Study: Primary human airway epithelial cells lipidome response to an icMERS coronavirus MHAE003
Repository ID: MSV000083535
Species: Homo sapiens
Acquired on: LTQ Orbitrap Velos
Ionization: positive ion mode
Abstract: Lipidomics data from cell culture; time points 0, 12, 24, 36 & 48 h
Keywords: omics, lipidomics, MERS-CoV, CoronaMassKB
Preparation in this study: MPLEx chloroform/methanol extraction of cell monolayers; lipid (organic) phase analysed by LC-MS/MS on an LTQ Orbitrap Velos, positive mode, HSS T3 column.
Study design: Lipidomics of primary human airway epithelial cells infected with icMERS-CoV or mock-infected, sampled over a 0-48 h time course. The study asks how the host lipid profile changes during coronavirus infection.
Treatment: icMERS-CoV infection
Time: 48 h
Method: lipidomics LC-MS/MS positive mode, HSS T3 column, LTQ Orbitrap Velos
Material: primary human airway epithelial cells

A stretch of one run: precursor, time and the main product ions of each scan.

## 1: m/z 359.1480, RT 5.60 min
1) 251.1955,999
2) 267.2277,559
3) 341.2910,556
4) 249.2023,338
5) 127.0897,262
6) 91.0866,233
7) 145.0921,152
8) 251.9213,140
9) 97.1139,117
10) 219.1897,80

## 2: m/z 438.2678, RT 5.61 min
1) 420.4086,999
2) 403.3118,317
3) 421.4477,288
4) 393.4825,278
5) 123.1105,196
6) 378.3727,157
7) 406.4687,151
8) 380.4329,136
9) 402.4915,118
10) 387.3592,112

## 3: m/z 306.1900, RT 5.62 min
1) 288.2236,999
2) 289.2376,214
3) 276.2664,149
4) 232.1879,126
5) 223.2702,118
6) 113.1218,108
7) 246.2257,95
8) 99.0924,84
9) 243.2969,79
10) 111.1416,73

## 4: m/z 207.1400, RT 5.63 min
1) 161.1913,999
2) 149.1554,758
3) 113.1448,470
4) 121.0969,167
5) 190.1321,160
6) 145.1857,150
7) 139.1524,118
8) 71.0982,106
9) 162.0403,83
10) 108.9878,79

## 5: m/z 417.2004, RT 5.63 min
1) 399.3762,999
2) 372.2900,524
3) 371.3249,487
4) 353.2967,335
5) 398.3401,302
6) 400.3393,289
7) 381.3905,221
8) 265.2479,221
9) 370.4375,201
10) 329.2367,187

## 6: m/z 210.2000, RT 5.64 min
1) 138.1357,999
2) 113.1042,42

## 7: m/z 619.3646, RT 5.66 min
1) 619.3665,999
2) 427.2669,565
3) 369.2250,482
4) 311.1829,467
5) 545.3293,340
6) 253.1411,321
7) 485.3084,285
8) 195.0990,226
9) 499.3239,195
10) 487.2869,172

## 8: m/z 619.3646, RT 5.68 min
1) 545.5159,999
2) 427.4574,795
3) 369.4091,715
4) 485.5249,563
5) 311.3533,548
6) 499.5692,504
7) 487.4868,357
8) 559.5722,274
9) 253.2743,213
10) 355.3861,186

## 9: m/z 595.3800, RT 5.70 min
1) 577.6070,999
2) 537.5200,908
3) 519.5375,870
4) 501.4690,607
5) 563.5899,341
6) 483.4768,324
7) 535.6118,290
8) 215.2229,290
9) 521.5536,258
10) 467.5269,233

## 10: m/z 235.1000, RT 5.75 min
1) 217.0858,999
2) 235.0964,245
3) 189.0910,156
4) 189.1274,147
5) 121.0648,129
6) 217.1229,128
7) 177.1273,118
8) 193.1585,105
9) 217.1588,97
10) 179.0702,87

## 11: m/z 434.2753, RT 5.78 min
1) 416.3893,999
2) 389.4111,662
3) 371.3864,530
4) 335.3626,520
5) 399.4069,495
6) 417.4218,468
7) 353.4044,270
8) 402.4332,268
9) 123.1532,216
10) 404.4322,187

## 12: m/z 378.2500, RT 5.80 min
1) 360.2283,999
2) 292.2007,630
3) 140.1436,239
4) 286.0494,198
5) 239.1988,180
6) 181.1218,125

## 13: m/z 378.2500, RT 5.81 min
1) 361.3409,999
2) 360.3774,995
3) 333.2845,157
4) 265.3131,142
5) 315.3391,98
6) 320.1481,85
7) 294.1469,80
8) 346.3369,79
9) 304.3786,68
10) 342.3818,66

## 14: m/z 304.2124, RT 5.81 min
1) 287.2929,999
2) 211.2287,192
3) 259.2138,165
4) 99.1282,140
5) 169.2095,130
6) 269.3141,117
7) 176.2069,114
8) 228.1671,97
9) 258.2672,97
10) 246.1949,91

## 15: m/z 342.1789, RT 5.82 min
1) 324.3246,999
2) 325.3135,991
3) 297.2812,855
4) 279.2493,368
5) 307.3036,261
6) 282.0889,195
7) 91.1168,176
8) 310.2690,160
9) 123.0542,149
10) 296.3105,148

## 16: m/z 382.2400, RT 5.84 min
1) 364.3293,999
2) 337.3173,574
3) 365.3442,271
4) 347.4032,179
5) 336.2946,178
6) 350.3917,170
7) 346.3923,99
8) 324.3839,65
9) 322.3714,62
10) 308.3608,59

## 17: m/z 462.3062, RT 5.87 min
1) 445.4479,999
2) 405.4135,793
3) 446.3323,693
4) 376.4441,428
5) 369.3091,306
6) 400.4089,259
7) 418.4929,254
8) 431.3969,251
9) 403.4460,188
10) 399.4567,185

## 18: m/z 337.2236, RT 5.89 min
1) 293.2054,999
2) 254.1135,402
3) 226.1295,209
4) 292.2022,147
5) 236.1027,47
6) 320.1636,45
7) 337.2267,42

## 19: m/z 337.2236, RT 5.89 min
1) 293.3667,999
2) 321.3585,263
3) 254.2329,146
4) 320.3040,87
5) 236.1691,31

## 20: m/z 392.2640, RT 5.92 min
1) 329.2368,999
2) 374.4332,744
3) 292.2831,652
4) 373.3642,420
5) 293.2739,208
6) 295.3517,196
7) 289.2838,161
8) 123.1126,157
9) 375.3980,152
10) 347.3592,139

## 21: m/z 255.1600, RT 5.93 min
1) 237.2562,999
2) 195.2362,516
3) 154.1210,338
4) 123.1016,164
5) 238.1794,160
6) 137.1023,158
7) 219.2302,146
8) 140.1359,131
9) 197.1490,125
10) 155.1590,117

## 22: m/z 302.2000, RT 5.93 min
1) 275.1754,999
2) 246.1232,247
3) 99.0441,190
4) 97.0649,133
5) 157.0857,106
6) 113.0598,82
7) 246.1524,49
8) 127.0752,49
9) 115.0753,38

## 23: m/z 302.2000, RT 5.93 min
1) 285.2987,999
2) 275.1997,692
3) 246.2639,403
4) 204.1729,107
5) 99.1224,78
6) 260.3252,63
7) 228.2652,55
8) 167.0615,54
9) 102.1143,47
10) 224.1349,46

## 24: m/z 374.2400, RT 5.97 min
1) 311.2707,999
2) 357.2966,764
3) 356.2973,761
4) 291.2663,496
5) 329.3207,492
6) 339.3469,209
7) 318.3727,134
8) 293.2995,124
9) 123.0691,108
10) 269.3105,107

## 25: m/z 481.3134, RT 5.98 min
1) 423.4346,999
2) 405.4027,761
3) 463.4539,506
4) 371.4046,402
5) 421.5161,339
6) 407.3857,124
7) 464.4825,112
8) 387.3217,96
9) 436.5276,93
10) 449.3469,79

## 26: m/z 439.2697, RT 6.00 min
1) 422.4661,999
2) 423.4238,476
3) 305.3366,289
4) 395.4751,200
5) 377.3545,167
6) 380.4476,164
7) 394.4605,129
8) 382.4269,121
9) 338.3704,110
10) 405.4913,86

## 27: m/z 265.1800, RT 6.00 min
1) 247.2521,999
2) 233.2612,481
3) 195.2031,143
4) 219.1920,127
5) 137.1562,117
6) 149.1211,111
7) 223.2472,96
8) 248.0412,94
9) 207.2523,89
10) 205.2380,85

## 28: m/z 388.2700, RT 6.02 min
1) 325.2660,999
2) 371.2998,517
3) 370.3521,429
4) 343.3038,362
5) 314.3041,185
6) 225.1717,153
7) 307.2675,139
8) 304.2996,123
9) 123.1254,123
10) 353.2756,115

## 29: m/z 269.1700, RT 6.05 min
1) 251.2838,999
2) 123.1497,164
3) 252.2841,99
4) 209.2434,96
5) 195.1074,57
6) 183.1622,43
7) 237.2477,35

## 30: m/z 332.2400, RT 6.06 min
1) 169.1562,999
2) 314.3106,553
3) 258.2557,370
4) 269.1703,316
5) 315.2466,308
6) 113.0879,286
7) 151.1196,280
8) 287.2827,266
9) 123.1461,86
10) 297.3013,81
